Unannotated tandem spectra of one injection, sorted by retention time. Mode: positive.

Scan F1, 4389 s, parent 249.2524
dominant [20-100%]	118.1222, 132.1378

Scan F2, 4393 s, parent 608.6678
dominant [20-100%]	352.4603, 590.8114, 591.8279
intermediate [5-20%]	296.3826

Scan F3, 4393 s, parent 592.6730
dominant [20-100%]	592.6734
minor [0-5%]	310.3094

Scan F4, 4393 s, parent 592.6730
dominant [20-100%]	592.8818
intermediate [5-20%]	592.2062

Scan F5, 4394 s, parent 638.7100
dominant [20-100%]	619.8874, 638.7123
intermediate [5-20%]	620.8748

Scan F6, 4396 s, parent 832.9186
dominant [20-100%]	815.0476, 816.0074
intermediate [5-20%]	355.0714, 356.2055, 520.6287, 576.7948, 580.4702, 590.7667, 772.9607, 797.8933
minor [0-5%]	521.6993

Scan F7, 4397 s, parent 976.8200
dominant [20-100%]	649.6548, 651.6647, 652.6789, 653.6438, 655.6667
intermediate [5-20%]	650.6586, 654.6407, 675.7784
minor [0-5%]	259.2538, 363.2655, 647.7742, 648.8219, 676.8020, 677.7167, 689.8334, 691.7816, 703.8613, 705.8295, 958.1475, 959.1085, 960.0909

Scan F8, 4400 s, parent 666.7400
dominant [20-100%]	648.0271
intermediate [5-20%]	649.0171

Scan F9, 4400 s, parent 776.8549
dominant [20-100%]	300.3250, 776.8564
intermediate [5-20%]	272.2940, 296.3300
minor [0-5%]	97.1009, 111.1166, 184.0730, 216.2318, 254.2837, 268.2988, 282.3146, 328.3561, 356.3880, 758.8447

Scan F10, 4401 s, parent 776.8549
dominant [20-100%]	300.3287, 758.8960, 759.9164
intermediate [5-20%]	272.2971
minor [0-5%]	356.4252, 409.3742, 591.4851, 760.5950

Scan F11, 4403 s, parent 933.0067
dominant [20-100%]	898.1493, 915.0753, 916.0784
intermediate [5-20%]	577.7133, 605.7771, 631.6212, 633.7209, 687.8264, 880.1532, 897.3345
minor [0-5%]	603.7545, 607.8273, 635.6647, 647.8569, 659.7450, 661.8464, 704.6593, 856.9862, 858.0988, 861.2037, 872.1721, 873.1633, 875.0455, 888.6010, 899.2614, 905.2336, 916.8519

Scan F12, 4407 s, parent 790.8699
dominant [20-100%]	772.8508, 773.9316
intermediate [5-20%]	534.7264, 535.6938, 605.7114
minor [0-5%]	328.3316, 591.3136, 592.7734, 636.8796, 730.7621, 731.6565, 755.8811, 774.8688

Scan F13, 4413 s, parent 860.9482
dominant [20-100%]	843.1125, 844.0015
intermediate [5-20%]	842.3470
minor [0-5%]	370.4542, 608.3613, 650.8987, 800.9183, 802.8413, 826.0184

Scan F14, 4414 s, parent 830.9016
dominant [20-100%]	813.0265, 814.0123

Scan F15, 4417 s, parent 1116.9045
dominant [20-100%]	863.8427, 864.6846, 1057.1360, 1099.2467
intermediate [5-20%]	288.3436, 357.3799, 372.2978, 443.1283, 567.6608, 594.4621, 721.7195, 762.8090, 789.1785, 805.8810, 839.2485, 856.2994, 860.6992, 865.6541, 873.0953, 880.8450, 894.4884, 895.1572, 896.2313, 907.2189, 913.8459, 959.3680, 971.0050, 993.2645, 1028.3812, 1038.0807, 1057.8854, 1061.1422, 1072.8861, 1080.9117, 1100.0381, 1102.2946

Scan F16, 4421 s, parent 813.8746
dominant [20-100%]	561.6849, 795.9077
intermediate [5-20%]	184.0239, 309.2959, 365.3206, 379.4507, 407.4169, 421.5106, 435.5151, 449.5499, 463.5190, 477.5613, 491.5514, 517.7743, 519.6856, 533.7136, 547.7060, 575.7644, 589.6714, 603.7516, 617.8229, 631.8086, 645.7509, 659.7998, 673.8264, 687.8961, 701.8417, 715.8553, 729.8419, 743.9617, 757.9460, 787.0374, 796.7736
minor [0-5%]	239.2947, 295.3452, 753.7844

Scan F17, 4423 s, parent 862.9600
dominant [20-100%]	844.9771, 846.0146
intermediate [5-20%]	844.1172
minor [0-5%]	563.7493, 578.7585, 591.7859, 596.7535, 609.6021, 802.8387, 846.7262, 854.2345

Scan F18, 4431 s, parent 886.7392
dominant [20-100%]	618.7499, 829.0540, 869.0322, 870.0316
intermediate [5-20%]	324.2981, 503.5572, 530.0961, 550.6844, 562.7035, 602.7439, 789.0454, 814.9561, 826.0436, 827.0132, 828.0305, 841.3257, 845.1505, 851.0050, 851.9724, 855.0150, 857.2469, 868.1274
minor [0-5%]	477.4514, 544.2783, 578.6851, 585.8728, 590.8212, 597.5403, 631.7048, 704.2223, 712.8781, 731.1254, 732.8512, 733.7067, 852.9684, 858.2091

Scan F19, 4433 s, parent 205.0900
dominant [20-100%]	121.1355, 149.1318, 163.1583, 187.1160, 188.1173
intermediate [5-20%]	109.0885, 135.0305, 137.1174, 144.0721, 145.1776, 148.1008, 161.0941, 164.1126
minor [0-5%]	159.2063, 177.1728

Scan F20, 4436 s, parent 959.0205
dominant [20-100%]	95.0854, 97.1009, 98.9263, 109.1008, 111.1171, 123.1162, 198.9713, 267.0724, 347.2089, 463.8304, 538.5884, 642.6974, 728.5952, 751.3346, 764.3935, 803.0660, 884.9848

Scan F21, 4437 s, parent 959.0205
dominant [20-100%]	924.0968, 942.1503
intermediate [5-20%]	906.1350, 923.2645, 941.2120
minor [0-5%]	866.1497, 885.0609, 940.3387

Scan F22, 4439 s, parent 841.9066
dominant [20-100%]	824.0312
intermediate [5-20%]	505.6960, 516.8022, 517.8110, 519.7157, 547.6433, 561.8057, 575.9139, 589.7520, 603.7159, 617.8114, 631.8383, 645.8138, 659.8899, 673.9750, 687.9012, 701.8909, 715.8309, 729.9329, 744.0223, 753.9589, 772.0507, 781.7904, 785.9971, 794.7649, 813.1036, 815.1008, 825.1429
minor [0-5%]	323.3398, 477.6778, 491.6751, 559.7453, 560.8420, 574.8452, 757.9972, 800.0265

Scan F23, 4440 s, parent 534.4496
dominant [20-100%]	516.5378, 517.4271
intermediate [5-20%]	474.4246, 475.4225, 476.4504, 477.3603, 490.5685, 498.5115, 499.3511
minor [0-5%]	139.1655, 204.9108, 307.3352, 432.4211, 435.6619, 445.5339, 488.5578, 489.4050, 500.7390, 518.4376

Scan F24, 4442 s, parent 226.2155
dominant [20-100%]	86.1161, 100.1336, 150.1534, 166.1808, 167.1808
intermediate [5-20%]	180.0716, 184.1591, 209.1854
minor [0-5%]	58.0441, 136.1425, 152.1449, 169.1540, 183.2291, 185.1716, 198.1450

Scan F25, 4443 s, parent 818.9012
dominant [20-100%]	800.9388, 801.9340
intermediate [5-20%]	562.7740
minor [0-5%]	356.3988, 506.6730, 534.7821, 758.7146, 782.8597, 802.7925

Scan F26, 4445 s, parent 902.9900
dominant [20-100%]	885.4200, 886.1185
intermediate [5-20%]	603.7024, 868.0392, 884.2184
minor [0-5%]	195.1890, 575.7437, 591.7592, 601.6242, 843.0789, 845.1429, 866.9233

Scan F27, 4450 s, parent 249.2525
dominant [20-100%]	118.1223, 132.1379

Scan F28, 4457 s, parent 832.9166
dominant [20-100%]	814.9569, 815.9702
intermediate [5-20%]	281.1913, 282.1223, 300.3176, 355.1340, 356.3519, 787.1062, 816.6733
minor [0-5%]	266.9467, 272.3245, 296.2892, 338.3859, 339.3626, 367.4035, 395.3546, 429.2163, 520.5560, 576.7236, 580.3949, 590.6802, 604.4304, 650.8965, 720.6466, 769.8469, 772.8730, 773.7087, 774.8909, 775.8821, 779.9971, 788.8567, 796.8883, 800.9943

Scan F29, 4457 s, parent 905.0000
dominant [20-100%]	96.8841, 98.9962, 125.1600, 184.0738, 282.8220, 506.2152, 512.6096, 515.8758, 534.6506, 541.0305, 577.5248, 640.9791, 759.8788

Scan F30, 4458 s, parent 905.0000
dominant [20-100%]	887.2081, 888.0536
intermediate [5-20%]	605.7137
minor [0-5%]	577.6683, 603.7469, 844.9352, 869.1414, 886.1029

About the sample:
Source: Homo sapiens
Acquired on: LTQ Orbitrap Velos
Sample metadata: method: lipidomics LC-MS/MS, HSST3 column, positive mode; material: primary lung fibroblasts; treatment: icMERS-CoV infection; time: 0 h
Title: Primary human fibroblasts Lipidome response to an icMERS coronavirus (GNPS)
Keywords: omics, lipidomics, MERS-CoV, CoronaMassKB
